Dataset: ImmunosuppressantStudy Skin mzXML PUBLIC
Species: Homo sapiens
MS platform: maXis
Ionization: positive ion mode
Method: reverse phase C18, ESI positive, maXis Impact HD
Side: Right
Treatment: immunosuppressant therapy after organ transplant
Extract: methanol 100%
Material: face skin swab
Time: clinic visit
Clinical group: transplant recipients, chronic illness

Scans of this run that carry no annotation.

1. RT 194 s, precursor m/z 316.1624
mz_array: [79.0563,105.0713,107.0506,108.0547,115.0571,121.0644,133.0659,134.0677,145.1014,159.1169,195.0716,211.0738,223.0717,237.0901]
intensity_array: [240,1649,10000,619,297,758,5327,632,297,373,240,537,423,303]

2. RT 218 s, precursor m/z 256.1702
mz_array: [123.0429,152.0634,153.0663,154.0708,165.0701,166.0759,167.0858,168.0898,175.0777,180.9093,202.0706,209.1204,215.0306,223.0023]
intensity_array: [389,4287,1414,436,5322,2510,10000,1766,436,424,412,389,400,459]

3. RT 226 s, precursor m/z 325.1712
mz_array: [109.0460,116.0516,140.0521,166.0645,215.0865,221.0661,227.0753,234.0705,242.0962,247.0804,248.0854,262.1025,263.1061,325.1697]
intensity_array: [10000,2163,1095,1842,2069,2979,1709,4673,2083,3484,1282,6050,1415,1790]

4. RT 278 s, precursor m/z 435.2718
mz_array: [109.1006,119.0919,125.0968,135.0809,149.0997,159.0642,171.1020,189.1145,227.1285,245.1384,335.1879,399.2420,433.2569,435.2700]
intensity_array: [1332,1471,1749,1034,1093,1113,1053,1432,2167,1610,1630,1610,2485,10000]

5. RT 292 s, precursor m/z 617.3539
mz_array: [131.0837,139.0742,143.1054,189.1132,227.1310,249.0717,249.1423,333.2014,363.2137,393.9700,477.9845,540.0059,558.0121,615.3494]
intensity_array: [3811,3259,3315,3369,4531,3040,3206,3040,3867,3315,4419,10000,3149,3315]

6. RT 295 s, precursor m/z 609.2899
mz_array: [151.0772,189.1118,209.0783,209.1184,275.1953,399.2146,421.1868,423.2003,435.2008,449.2899,479.2634,607.3069,607.3509,609.2854]
intensity_array: [1962,1257,1315,1371,1181,1067,2705,3105,2000,1028,1028,2209,1466,10000]

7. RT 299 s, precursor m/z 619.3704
mz_array: [227.1278,289.9442,331.9542,353.9581,393.9687,413.9759,415.9735,455.9869,457.9819,475.9933,477.9886,540.0065,541.0047,558.0142]
intensity_array: [1151,995,1213,908,2112,2446,1670,1980,1010,3418,3928,10000,888,3340]

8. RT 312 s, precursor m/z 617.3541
mz_array: [125.0921,149.0962,171.1022,219.1089,227.1297,289.9426,379.2069,393.9604,415.2344,429.2521,455.9820,475.9944,477.9865,540.0073]
intensity_array: [2257,2257,2101,2335,3696,3386,2686,2373,2686,2878,3230,3813,6030,10000]

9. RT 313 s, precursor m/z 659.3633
mz_array: [107.0869,125.0981,135.1154,163.1141,189.1126,209.1174,227.1269,245.1412,379.2086,397.2219,415.2317,453.2481,471.2571,623.3347]
intensity_array: [944,1594,969,982,1428,1161,10000,2462,1403,1008,2257,1608,2742,1046]

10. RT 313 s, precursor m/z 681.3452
mz_array: [125.0958,167.0677,189.1169,203.1080,209.1215,217.1268,227.1228,267.1227,273.2237,437.2183,493.2363,678.4036,679.3336,681.3458]
intensity_array: [880,912,847,1694,896,961,1058,2605,961,994,2183,847,1140,10000]

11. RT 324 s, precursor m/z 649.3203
mz_array: [143.1070,145.1038,149.0950,189.1143,193.1262,213.1111,227.1268,249.1105,415.2336,439.2287,461.2143,462.2162,463.2175,649.3196]
intensity_array: [1376,1467,1376,2087,1422,1628,3647,3647,1743,1743,1514,1652,1835,10000]

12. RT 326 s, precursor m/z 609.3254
mz_array: [97.1044,133.1046,165.0915,175.0977,197.0794,214.1204,227.1253,419.1969,421.2180,423.1995,428.3646,437.2129,607.3079,609.3228]
intensity_array: [1199,1713,1263,1499,1692,2141,1885,1499,2184,2377,1328,1414,4775,10000]

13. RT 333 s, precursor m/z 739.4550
mz_array: [147.0823,171.1076,205.1223,227.1281,228.1243,251.1313,253.1380,289.1800,303.1595,397.2180,551.3594,736.4384,737.4012,739.4594]
intensity_array: [1080,1416,1610,1487,974,1115,1221,1256,1115,1044,1168,1345,3027,10000]

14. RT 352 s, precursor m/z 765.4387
mz_array: [175.0988,189.1167,227.1268,228.1272,233.1519,277.2112,351.2130,399.2430,415.2279,417.2531,437.2186,577.3326,763.4286,765.4370]
intensity_array: [748,989,1470,723,760,1052,912,912,723,1090,1001,1876,2751,10000]

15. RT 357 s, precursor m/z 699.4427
mz_array: [107.0885,125.0951,149.0945,205.1195,213.1094,227.1257,235.1692,237.1577,415.2316,435.3182,523.3563,605.4280,697.4101,699.4440]
intensity_array: [439,479,520,536,853,991,439,593,650,536,479,796,1251,10000]

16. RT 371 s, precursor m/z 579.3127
mz_array: [123.0787,125.0947,189.1143,209.0802,227.0940,228.1269,245.1414,369.2274,389.2216,391.2098,394.2211,576.3245,577.3353,579.3123]
intensity_array: [1197,946,965,2278,1525,927,1023,965,1120,1796,984,1100,2046,10000]

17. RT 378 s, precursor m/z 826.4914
mz_array: [126.0642,171.1012,189.1133,227.1280,228.1317,245.1391,246.1422,313.2746,314.2783,315.2816,483.3672,484.3701,485.3714,824.4641]
intensity_array: [479,748,1882,5933,557,10000,1495,7397,1326,804,4224,641,486,501]

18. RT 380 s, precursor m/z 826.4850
mz_array: [125.0967,171.1015,189.1124,227.1276,228.1309,245.1381,246.1466,247.1184,267.1616,277.1949,313.2732,314.2774,483.3675,484.3679]
intensity_array: [1501,1216,2167,7207,1236,10000,1541,1141,1008,1027,5322,1616,2585,1501]

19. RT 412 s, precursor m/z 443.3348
mz_array: [95.0861,96.0906,97.0687,109.1008,120.0929,125.0868,135.1191,137.1323,153.0925,173.1280,189.1658,197.1303,309.1635,443.3333]
intensity_array: [1221,674,1057,929,656,656,1020,747,656,638,947,619,692,10000]

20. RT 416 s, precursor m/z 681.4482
mz_array: [123.0793,125.0985,153.0910,189.1157,227.1280,383.2035,491.3307,493.3369,519.3316,663.4264,678.4301,678.4690,679.4397,681.4382]
intensity_array: [1926,2360,1904,1385,2489,1602,1559,1450,1537,1753,1450,1515,10000,8530]

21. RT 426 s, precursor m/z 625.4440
mz_array: [145.1017,201.1297,393.9705,419.3332,437.3412,455.9839,475.9926,477.9865,540.0069,541.0081,558.0191,559.0168,622.0284,623.0305]
intensity_array: [410,325,373,336,488,354,625,887,1467,362,443,457,10000,3738]

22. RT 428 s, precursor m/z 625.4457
mz_array: [229.1611,393.9660,415.9740,437.3381,438.3455,455.9852,475.9934,477.9891,540.0055,541.0070,558.0177,622.0277,623.0313,625.4493]
intensity_array: [544,485,373,519,332,491,544,730,1348,556,584,10000,4678,354]

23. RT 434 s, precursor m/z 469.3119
mz_array: [95.0863,97.0977,109.1015,125.0962,137.1336,145.0989,161.1333,199.1512,215.1414,310.2847,409.3470,422.3451,467.3260,469.3111]
intensity_array: [1134,484,996,623,595,553,677,498,553,553,623,512,872,10000]

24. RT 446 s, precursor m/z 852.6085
mz_array: [115.1126,174.1582,227.1258,245.1398,381.2754,848.6611,849.5322,850.5454,852.6088]
intensity_array: [106,101,98,142,98,106,103,129,10000]

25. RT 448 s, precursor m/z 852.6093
mz_array: [117.0935,173.1526,179.1404,183.0996,293.2126,349.1962,379.1724,665.3962,848.5919,848.6620,849.5375,850.5275,850.5563,852.6091]
intensity_array: [148,124,137,204,177,124,140,126,134,126,175,164,169,10000]

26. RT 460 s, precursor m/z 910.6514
mz_array: [115.1119,125.1002,174.1601,232.2012,407.3331,449.3230,523.3605,906.5721,907.5523,907.6273,907.7000,908.5774,908.7015,910.6495]
intensity_array: [113,106,108,106,115,102,298,192,208,157,133,197,113,10000]

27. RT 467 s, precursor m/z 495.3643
mz_array: [102.0623,117.0901,173.1511,178.0972,261.1614,302.1725,325.2685,331.2058,371.2415,381.2786,421.0663,492.3391,493.3491,495.3603]
intensity_array: [550,482,643,603,496,496,469,737,965,536,469,550,724,10000]

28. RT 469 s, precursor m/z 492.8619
mz_array: [115.0791,115.1116,117.0921,163.0751,173.1532,233.1751,311.2191,369.2635,371.2399,387.2685,388.2746,427.3050,429.2867,487.3260]
intensity_array: [5679,4753,7222,3518,10000,3457,3950,7529,8828,5679,4443,5986,6978,3889]

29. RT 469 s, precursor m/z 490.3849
mz_array: [79.0583,115.1142,117.0913,133.1001,151.1140,173.1534,233.1756,311.2245,369.2567,371.2361,429.2809,445.3146,446.3131,447.2869]
intensity_array: [2305,4131,3435,2261,2174,10000,2130,2174,4131,3262,6348,2913,2087,2435]

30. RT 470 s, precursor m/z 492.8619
mz_array: [115.1122,117.0921,173.1555,175.1337,231.1956,291.2134,311.2196,331.2090,371.2411,387.2728,429.2817,445.3214,447.2961,485.3418]
intensity_array: [5479,6650,10000,3086,5088,3391,7739,3086,6650,3262,6392,3958,3303,4043]

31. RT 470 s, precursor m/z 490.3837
mz_array: [115.0780,115.1138,117.0912,173.1540,231.2012,233.1743,234.1808,329.1949,369.2605,371.2380,427.3092,445.3099,447.2875,487.3256]
intensity_array: [2468,4084,6426,10000,3489,3149,2213,2170,4978,3064,2725,3489,4382,3064]

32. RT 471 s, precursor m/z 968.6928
mz_array: [115.1123,173.1553,174.1597,964.7373,965.7329,968.6927]
intensity_array: [104,156,113,128,93,10000]

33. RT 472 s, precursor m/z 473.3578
mz_array: [91.0555,95.0522,97.0664,117.0947,133.0702,141.0876,145.1158,157.0812,159.1169,176.1161,251.0500,263.1018,312.2806,471.3333]
intensity_array: [6270,10000,5591,9492,5762,6104,6270,6270,6104,6270,7290,6104,5933,8984]

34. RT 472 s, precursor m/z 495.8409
mz_array: [119.0651,125.0623,125.0979,133.0311,149.0719,173.1578,174.1593,313.1945,329.2310,387.2686,430.2817,447.2957,493.3499,495.8401]
intensity_array: [624,580,758,550,624,1130,580,788,669,580,892,565,1040,10000]

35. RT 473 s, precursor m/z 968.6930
mz_array: [133.1001,173.1536,179.0712,232.1998,233.1760,275.1662,277.2176,339.2283,458.3697,494.3536,537.3640,552.3890,965.5808,968.6923]
intensity_array: [316,363,279,258,263,216,274,242,258,221,342,237,232,10000]

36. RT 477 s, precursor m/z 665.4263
mz_array: [111.0831,123.1212,184.0738,197.0854,209.0782,249.1487,400.3757,409.1870,491.3297,505.3505,621.4287,662.4363,663.4456,665.4248]
intensity_array: [1418,1174,10000,1247,3228,1321,1687,2347,1418,2103,1223,1296,4866,7505]

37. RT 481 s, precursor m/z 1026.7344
mz_array: [115.1116,173.1544,174.1591,231.1971,505.3491,1022.7784,1023.7842,1026.7338]
intensity_array: [189,237,141,93,80,157,104,10000]

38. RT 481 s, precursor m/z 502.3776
mz_array: [101.0609,111.0796,145.1028,149.0975,163.1119,167.1049,173.1019,191.1083,192.1135,209.1178,210.1225,327.2817,465.3560,466.3622]
intensity_array: [1544,1790,2009,2573,3284,1666,1348,3357,1422,10000,1741,1985,2084,2354]

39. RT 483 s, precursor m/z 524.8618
mz_array: [139.0763,173.1534,191.1079,209.1189,227.1275,311.2219,331.2100,371.2409,387.2709,445.3065,485.3435,504.3569,505.3294,524.8633]
intensity_array: [355,491,527,959,359,473,391,459,386,468,400,391,509,10000]

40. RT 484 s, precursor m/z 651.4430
mz_array: [184.0742,197.0794,211.0936,227.1265,311.2941,313.2735,395.2030,396.2032,463.3384,477.3513,491.3297,505.3530,649.4312,651.4436]
intensity_array: [308,371,594,331,594,299,933,402,375,616,335,469,1148,10000]

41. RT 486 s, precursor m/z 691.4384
mz_array: [189.1104,209.0789,227.1297,397.2157,435.1987,436.1964,483.3661,484.3640,503.3379,504.3373,505.3440,506.3522,689.4512,691.4381]
intensity_array: [330,2444,840,455,1549,380,590,355,1274,380,2089,520,1014,10000]

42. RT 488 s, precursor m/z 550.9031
mz_array: [115.1137,117.0938,149.0987,173.1538,175.1329,181.0835,231.1949,233.1759,371.2353,387.2726,405.2988,429.2783,533.3841,549.3774]
intensity_array: [4575,3020,2830,8115,3066,2500,3396,2642,2546,2546,2688,4009,2452,10000]

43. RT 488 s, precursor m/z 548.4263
mz_array: [115.1127,117.0929,173.1550,227.1292,231.1957,291.2196,313.1914,341.3054,369.2565,371.2433,389.2572,427.3061,429.2797,487.3295]
intensity_array: [9331,7988,10000,2393,4019,2727,2201,6460,4690,2632,2632,3589,4211,2345]

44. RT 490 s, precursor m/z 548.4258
mz_array: [115.1118,117.0916,173.1539,175.1327,231.1959,233.1748,311.2202,331.2092,369.2605,371.2393,387.2720,389.2484,429.2822,505.3312]
intensity_array: [4229,7134,10000,2279,2898,2559,2169,1093,2161,2440,1093,1254,2000,1076]

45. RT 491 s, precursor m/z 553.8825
mz_array: [115.1134,117.0931,173.1546,231.1944,311.2193,369.2614,371.2399,387.2728,427.3026,429.2839,445.3100,485.3455,551.3915,553.8831]
intensity_array: [267,178,376,128,313,253,195,176,234,262,147,189,570,10000]

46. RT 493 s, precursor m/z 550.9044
mz_array: [115.1117,117.0923,173.1540,231.1955,233.1750,311.2180,369.2633,371.2398,387.2724,427.3029,429.2829,445.3142,487.3227,505.3364]
intensity_array: [4775,4255,10000,2029,1838,1765,2505,3230,1516,1604,2454,1465,1531,1853]

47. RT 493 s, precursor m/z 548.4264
mz_array: [115.1133,117.0927,173.1549,174.1575,175.1338,231.1940,233.1756,311.2206,369.2631,371.2398,427.3005,429.2780,447.2941,505.3333]
intensity_array: [3721,8511,10000,1650,2109,3455,2023,1947,1899,1680,2137,2338,1995,1718]

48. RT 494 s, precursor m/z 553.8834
mz_array: [115.1127,173.1528,228.1318,369.2640,371.2383,427.2953,447.2963,504.3613,505.3366,543.3914,550.6226,551.3930,551.6390,553.8820]
intensity_array: [344,539,344,317,391,486,328,370,407,380,544,835,322,10000]

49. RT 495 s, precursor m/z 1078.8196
mz_array: [101.0982,115.1121,117.0905,159.1399,173.1535,174.1577,175.1346,231.1955,233.1756,235.1334,289.2368,291.2227,1076.6902,1078.8094]
intensity_array: [1080,3186,2417,1025,10000,1758,2399,3406,2124,1099,2124,2069,1208,4834]

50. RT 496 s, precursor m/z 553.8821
mz_array: [95.0885,115.1119,173.1557,174.1541,245.1399,313.1997,371.2376,387.2649,447.2930,485.3558,550.6276,551.3888,551.6279,553.8837]
intensity_array: [1397,1125,1851,853,1089,1034,890,907,871,744,2051,1634,2541,10000]

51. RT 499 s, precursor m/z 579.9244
mz_array: [115.1127,117.0923,173.1539,175.1344,231.1942,233.1759,313.1981,369.2580,371.2393,427.3018,429.2841,445.3156,543.3875,577.4046]
intensity_array: [4531,4551,10000,2020,1847,1920,1292,2192,1656,1365,1929,1501,1383,1683]

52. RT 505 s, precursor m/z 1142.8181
mz_array: [109.0982,115.1112,173.1551,231.1977,483.3658,551.3453,589.4053,631.4082,633.4391,634.4368,1138.8602,1139.7687,1139.8379,1142.8186]
intensity_array: [252,240,934,320,289,283,270,393,688,504,387,320,313,10000]

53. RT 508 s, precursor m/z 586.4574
mz_array: [107.0869,147.1207,149.0971,151.1104,163.1116,177.1338,209.1161,261.1440,275.1694,293.1711,294.1753,307.1872,317.1728,333.1693]
intensity_array: [6089,6411,10000,5327,5654,5107,8911,5327,6304,5435,5435,10000,5107,5435]

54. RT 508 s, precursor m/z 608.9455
mz_array: [115.1129,117.0925,173.1541,174.1577,175.1336,231.1949,233.1762,289.2376,311.2200,369.2611,371.2395,429.2842,487.3253,543.3871]
intensity_array: [5415,8530,10000,2280,2881,4915,1726,1310,1456,2280,2688,2512,1934,1526]

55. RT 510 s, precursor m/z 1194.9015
mz_array: [115.1129,116.1164,117.0922,157.1231,173.1546,174.1585,175.1340,231.1960,232.1988,233.1738,249.2063,289.2371,347.2780,1194.8999]
intensity_array: [3103,319,2030,325,10000,1414,905,3281,414,1107,291,862,358,6230]

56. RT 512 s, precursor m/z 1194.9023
mz_array: [115.1130,117.0926,159.1391,173.1548,174.1575,175.1340,231.1964,232.1992,233.1747,249.2070,289.2368,291.2175,347.2797,1194.9000]
intensity_array: [4214,1697,296,10000,1365,964,3315,511,1016,344,1002,478,491,4822]

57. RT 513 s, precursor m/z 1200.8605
mz_array: [115.1133,117.0947,173.1538,174.1607,175.1331,231.1987,232.1998,233.1806,640.4682,1195.8917,1196.9071,1197.9078,1198.8977,1200.8621]
intensity_array: [197,334,727,242,185,135,139,129,123,179,373,266,177,10000]

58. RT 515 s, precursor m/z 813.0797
mz_array: [95.0859,117.0935,125.0979,175.1289,189.1108,227.1264,233.1740,251.1660,447.2881,505.3376,621.4138,622.4183,679.4581,811.5542]
intensity_array: [4185,5957,4114,6240,4963,6172,10000,3760,3972,7944,4114,4539,4893,5747]

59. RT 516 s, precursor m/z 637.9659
mz_array: [87.0455,115.1140,117.0915,173.1538,175.1339,231.1958,233.1760,249.2043,311.2211,369.2603,371.2386,387.2682,429.2832,635.4475]
intensity_array: [1320,3379,2854,10000,3191,3552,2920,1292,1414,1333,1830,1494,2786,2126]

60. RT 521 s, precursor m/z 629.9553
mz_array: [115.1131,117.0923,173.1540,174.1574,231.1954,233.1754,311.2180,369.2604,371.2399,387.2700,427.3026,429.2793,445.3136,485.3480]
intensity_array: [4556,3733,10000,1835,2145,2120,2297,2859,1741,964,1180,2769,1205,1176]
